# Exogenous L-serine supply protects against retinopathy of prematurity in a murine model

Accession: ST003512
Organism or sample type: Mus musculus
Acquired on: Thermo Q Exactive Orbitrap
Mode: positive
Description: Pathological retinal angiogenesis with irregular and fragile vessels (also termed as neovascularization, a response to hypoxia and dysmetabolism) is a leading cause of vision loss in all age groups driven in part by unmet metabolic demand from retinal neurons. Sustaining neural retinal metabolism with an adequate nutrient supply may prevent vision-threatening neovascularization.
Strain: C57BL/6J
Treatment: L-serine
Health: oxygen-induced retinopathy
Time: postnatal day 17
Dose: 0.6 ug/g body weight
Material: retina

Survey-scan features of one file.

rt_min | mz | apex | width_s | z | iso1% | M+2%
3.13 | 746.6045 | 6.1e4 | 6 | - | - | -
3.13 | 539.0967 | 5.5e4 | 15 | - | - | -
3.16 | 309.2258 | 2.2e5 | 7 | - | - | -
3.16 | 426.3562 | 1.6e5 | 16 | 1 | 37 | -
3.16 | 428.3721 | 1.3e5 | 22 | 1 | 39 | -
3.16 | 429.0389 | 1.1e5 | 24 | 3 | 46 | -
3.16 | 208.0691 | 8.9e4 | 6 | - | - | -
3.16 | 424.3404 | 8.0e4 | 13 | - | - | -
3.16 | 213.1590 | 7.9e4 | 8 | - | - | -
3.16 | 428.0497 | 6.6e4 | 18 | - | - | -
3.16 | 224.1847 | 6.0e4 | 8 | - | - | -
3.16 | 201.1048 | 5.6e4 | 6 | - | - | -
3.16 | 838.6283 | 4.9e4 | 7 | - | - | -
3.16 | 128.1431 | 4.4e4 | 12 | - | - | -
3.16 | 718.5722 | 3.6e4 | 12 | - | - | -
3.16 | 177.1268 | 3.6e4 | 9 | - | - | -
3.18 | 291.1789 | 2.4e5 | 7 | - | - | -
3.18 | 140.1429 | 2.2e5 | 20 | - | - | -
3.18 | 388.2250 | 2.2e5 | 7 | - | - | -
3.18 | 174.1482 | 1.7e5 | 8 | - | - | -
3.18 | 173.0803 | 1.7e5 | 7 | - | - | -
3.18 | 731.6040 | 1.6e5 | 41 | 1 | 63 | -
3.18 | 398.3251 | 1.3e5 | 11 | 1 | 26 | -
3.18 | 526.2915 | 1.2e5 | 13 | 1 | 25 | -
3.18 | 750.5415 | 1.0e5 | 44 | - | - | -
3.18 | 231.9501 | 9.4e4 | 10 | - | - | -
3.18 | 234.1329 | 8.1e4 | 7 | - | - | -
3.18 | 467.1075 | 8.1e4 | 24 | - | - | -
3.18 | 255.1579 | 7.3e4 | 6 | - | - | -
3.18 | 107.0704 | 6.9e4 | 7 | - | - | -
3.18 | 813.6151 | 6.8e4 | 26 | - | - | -
3.18 | 304.9145 | 5.6e4 | 22 | - | - | -
3.18 | 89.0600 | 5.6e4 | 7 | - | - | -
3.18 | 300.9156 | 5.4e4 | 7 | - | - | -
3.18 | 374.1796 | 4.3e4 | 8 | - | - | -
3.18 | 420.3306 | 4.3e4 | 12 | - | - | -
3.18 | 165.1130 | 4.3e4 | 18 | - | - | -
3.18 | 354.9457 | 3.6e4 | 5 | - | - | -
3.18 | 191.1284 | 3.1e4 | 11 | - | - | -
3.18 | 135.0801 | 2.9e4 | 23 | - | - | -
3.20 | 91.0545 | 1.1e5 | 37 | - | - | -
3.20 | 156.1378 | 8.3e4 | 6 | - | - | -
3.20 | 155.1061 | 4.6e4 | 17 | - | - | -
3.20 | 158.0958 | 4.1e4 | 8 | - | - | -
3.20 | 284.0265 | 3.8e4 | 5 | - | - | -
3.20 | 273.1684 | 3.5e4 | 5 | - | - | -
3.20 | 446.3250 | 3.3e4 | 6 | - | - | -
3.20 | 285.2969 | 2.8e4 | 95 | - | - | -
3.20 | 164.1065 | 2.7e4 | 6 | - | - | -
3.20 | 862.6293 | 2.6e4 | 7 | - | - | -
3.20 | 313.2725 | 2.4e4 | 9 | - | - | -
3.22 | 237.1048 | 2.2e5 | 8 | - | - | -
3.22 | 553.1176 | 2.0e5 | 15 | 1 | 21 | 57
3.22 | 233.1164 | 1.8e5 | 6 | - | - | -
3.22 | 568.3384 | 1.7e5 | 16 | 1 | 34 | -
3.22 | 251.1268 | 1.5e5 | 8 | - | - | -
3.22 | 109.1012 | 1.5e5 | 13 | - | - | -
3.22 | 410.1655 | 1.5e5 | 12 | 1 | 18 | -
3.22 | 172.1326 | 1.1e5 | 12 | - | - | -
3.22 | 522.3540 | 1.0e5 | 15 | 1 | 30 | -
3.22 | 133.1009 | 6.1e4 | 8 | - | - | -
3.22 | 396.3094 | 4.9e4 | 9 | - | - | -
3.22 | 251.0839 | 4.8e4 | 6 | - | - | -
3.22 | 260.1303 | 3.5e4 | 10 | - | - | -
3.22 | 169.1218 | 3.2e4 | 15 | - | - | -
3.22 | 137.0957 | 2.8e4 | 15 | - | - | -
3.25 | 342.9474 | 2.5e5 | 32 | - | - | -
3.25 | 344.9455 | 1.1e5 | 36 | - | - | -
3.25 | 321.1952 | 1.1e5 | 7 | - | - | -
3.25 | 204.1046 | 8.9e4 | 7 | - | - | -
3.25 | 482.3226 | 8.8e4 | 19 | - | - | -
3.25 | 91.0294 | 7.1e4 | 418 | - | - | -
3.25 | 544.3385 | 5.8e4 | 15 | - | - | -
3.25 | 581.1490 | 2.6e4 | 10 | - | - | -
3.25 | 193.1216 | 2.2e4 | 8 | - | - | -
3.27 | 293.1340 | 2.0e5 | 7 | - | - | -
3.27 | 152.0160 | 1.7e5 | 7 | - | - | -
3.27 | 262.1219 | 8.9e4 | 10 | - | - | -
3.27 | 211.1434 | 8.5e4 | 12 | - | - | -
3.27 | 394.2941 | 8.0e4 | 9 | - | - | -
3.27 | 104.1071 | 5.6e4 | 45 | - | - | -
3.27 | 374.2095 | 5.5e4 | 6 | - | - | -
3.27 | 276.1076 | 4.6e4 | 6 | - | - | -
3.27 | 392.2780 | 3.7e4 | 6 | - | - | -
3.27 | 211.1321 | 3.6e4 | 14 | - | - | -
3.27 | 254.0837 | 3.4e4 | 5 | - | - | -
3.29 | 454.2912 | 6.0e4 | 10 | - | - | -
3.29 | 218.1381 | 5.1e4 | 5 | - | - | -
3.29 | 122.0963 | 4.2e4 | 22 | - | - | -
3.29 | 165.0905 | 3.8e4 | 12 | - | - | -
3.29 | 520.3389 | 3.8e4 | 9 | - | - | -
3.29 | 298.3457 | 3.4e4 | 19 | - | - | -
3.29 | 178.0969 | 3.3e4 | 5 | - | - | -
3.29 | 157.1331 | 2.9e4 | 5 | - | - | -
3.31 | 207.1233 | 1.3e5 | 19 | - | - | -
3.31 | 153.0905 | 4.7e4 | 16 | - | - | -
3.31 | 416.3353 | 4.2e4 | 6 | - | - | -
3.31 | 163.1224 | 3.6e4 | 6 | - | - | -
3.31 | 401.2604 | 3.3e4 | 5 | - | - | -
3.31 | 423.2734 | 2.5e4 | 8 | - | - | -
3.33 | 73.0653 | 2.3e5 | 8 | - | - | -
3.33 | 212.1637 | 2.2e5 | 11 | 1 | 14 | -
3.33 | 223.0512 | 1.1e5 | 8 | - | - | -
3.33 | 314.9145 | 9.4e4 | 5 | - | - | -
3.33 | 149.1167 | 8.9e4 | 5 | - | - | -
3.33 | 185.1278 | 6.2e4 | 10 | - | - | -
3.33 | 128.1068 | 5.7e4 | 195 | - | - | -
3.33 | 583.2536 | 5.6e4 | 6 | - | - | -
3.33 | 195.1372 | 5.3e4 | 11 | - | - | -
3.33 | 248.1305 | 4.2e4 | 7 | - | - | -
3.33 | 205.0408 | 3.9e4 | 21 | - | - | -
3.33 | 209.0721 | 3.4e4 | 13 | - | - | -
3.33 | 99.0806 | 2.8e4 | 5 | - | - | -
3.35 | 284.3300 | 2.4e5 | 12 | 1 | 21 | -
3.35 | 237.9103 | 2.3e5 | 6 | - | - | -
3.35 | 423.0447 | 2.1e5 | 11 | 1 | 15 | 24
3.35 | 103.9553 | 1.8e5 | 23 | - | - | -
3.35 | 84.0560 | 1.3e5 | 20 | - | - | -
3.35 | 222.1067 | 1.1e5 | 10 | - | - | -
3.35 | 324.8444 | 9.4e4 | 10 | - | - | -
3.35 | 303.1724 | 8.9e4 | 6 | - | - | -
3.35 | 105.9535 | 8.1e4 | 50 | - | - | -
3.35 | 322.8461 | 7.4e4 | 9 | - | - | -
3.35 | 468.3068 | 6.9e4 | 7 | - | - | -
3.35 | 194.8852 | 6.5e4 | 11 | - | - | -
3.35 | 192.8871 | 6.5e4 | 12 | - | - | -
3.35 | 366.2626 | 6.2e4 | 4 | - | - | -
3.35 | 130.9662 | 5.3e4 | 17 | - | - | -
3.35 | 326.8426 | 5.0e4 | 9 | - | - | -
3.35 | 123.9642 | 4.5e4 | 49 | - | - | -
3.35 | 414.3197 | 4.3e4 | 5 | - | - | -
3.35 | 102.0915 | 4.2e4 | 55 | - | - | -
3.35 | 87.0446 | 4.0e4 | 19 | - | - | -
3.35 | 158.1170 | 3.9e4 | 58 | - | - | -
3.35 | 147.0548 | 3.9e4 | 9 | - | - | -
3.35 | 145.9788 | 3.6e4 | 43 | - | - | -
3.35 | 115.0866 | 3.3e4 | 11 | - | - | -
3.35 | 142.1223 | 3.0e4 | 24 | - | - | -
3.35 | 132.9644 | 2.7e4 | 14 | - | - | -
3.35 | 126.0911 | 2.7e4 | 38 | - | - | -
3.35 | 101.0348 | 2.6e4 | 19 | - | - | -
3.35 | 312.3611 | 2.6e4 | 53 | - | - | -
3.35 | 219.8985 | 2.5e4 | 9 | - | - | -
3.35 | 141.0097 | 2.3e4 | 6 | - | - | -
3.38 | 233.0041 | 2.0e5 | 7 | - | - | -
3.38 | 198.1844 | 1.9e5 | 5 | - | - | -
3.38 | 180.1740 | 1.7e5 | 5 | - | - | -
3.38 | 117.0909 | 1.5e5 | 6 | - | - | -
3.38 | 188.0367 | 1.5e5 | 19 | - | - | -
3.38 | 386.2886 | 1.3e5 | 6 | - | - | -
3.38 | 190.0888 | 1.3e5 | 6 | - | - | -
3.38 | 388.3042 | 1.2e5 | 6 | - | - | -
3.38 | 255.0245 | 1.1e5 | 6 | - | - | -
3.38 | 147.0102 | 8.5e4 | 10 | - | - | -
3.38 | 439.0397 | 6.3e4 | 7 | - | - | -
3.38 | 197.1277 | 6.0e4 | 7 | - | - | -
3.38 | 256.2987 | 5.9e4 | 7 | - | - | -
3.38 | 182.1282 | 5.6e4 | 6 | - | - | -
3.38 | 213.1476 | 5.5e4 | 9 | - | - | -
3.38 | 166.0970 | 5.2e4 | 21 | - | - | -
3.38 | 117.1054 | 5.0e4 | 8 | - | - | -
3.38 | 107.0856 | 5.0e4 | 22 | - | - | -
3.38 | 136.0866 | 4.8e4 | 23 | - | - | -
3.38 | 151.1225 | 4.4e4 | 20 | - | - | -
3.38 | 134.0056 | 4.2e4 | 7 | - | - | -
3.38 | 302.9540 | 3.4e4 | 14 | - | - | -
3.38 | 81.0703 | 3.3e4 | 23 | - | - | -
3.38 | 229.1427 | 3.0e4 | 16 | - | - | -
3.38 | 139.1113 | 2.9e4 | 16 | - | - | -
3.38 | 125.0959 | 2.7e4 | 16 | - | - | -
3.38 | 150.0262 | 2.7e4 | 12 | - | - | -
3.38 | 147.0122 | 2.5e4 | 33 | - | - | -
3.38 | 169.0853 | 2.5e4 | 15 | - | - | -
3.38 | 72.0449 | 2.2e4 | 38 | - | - | -
3.40 | 116.0528 | 2.6e5 | 7 | - | - | -
3.40 | 452.3204 | 2.2e5 | 6 | - | - | -
3.40 | 343.0383 | 1.9e5 | 7 | - | - | -
3.40 | 360.2730 | 1.8e5 | 4 | - | - | -
3.40 | 393.2843 | 1.7e5 | 6 | - | - | -
3.40 | 225.0861 | 1.7e5 | 6 | - | - | -
3.40 | 167.1061 | 1.6e5 | 11 | - | - | -
3.40 | 75.0557 | 1.3e5 | 7 | - | - | -
3.40 | 181.0586 | 1.3e5 | 6 | - | - | -
3.40 | 376.2582 | 1.1e5 | 6 | - | - | -
3.40 | 87.0557 | 9.9e4 | 9 | - | - | -
3.40 | 230.1742 | 9.7e4 | 4 | - | - | -
3.40 | 117.0658 | 9.0e4 | 7 | - | - | -
3.40 | 358.2575 | 8.1e4 | 6 | - | - | -
3.40 | 102.0663 | 8.0e4 | 7 | - | - | -
3.40 | 100.0507 | 8.0e4 | 9 | - | - | -
3.40 | 126.0660 | 7.7e4 | 27 | - | - | -
3.40 | 113.0709 | 7.6e4 | 41 | - | - | -
3.40 | 812.6107 | 7.5e4 | 21 | - | - | -
3.40 | 214.1793 | 6.3e4 | 6 | - | - | -
3.40 | 85.0400 | 5.6e4 | 25 | - | - | -
3.40 | 128.0816 | 5.6e4 | 19 | - | - | -
3.40 | 156.0763 | 5.6e4 | 16 | - | - | -
3.40 | 103.0504 | 5.1e4 | 11 | - | - | -
3.40 | 167.0922 | 5.1e4 | 9 | - | - | -
3.40 | 249.0235 | 5.1e4 | 9 | - | - | -
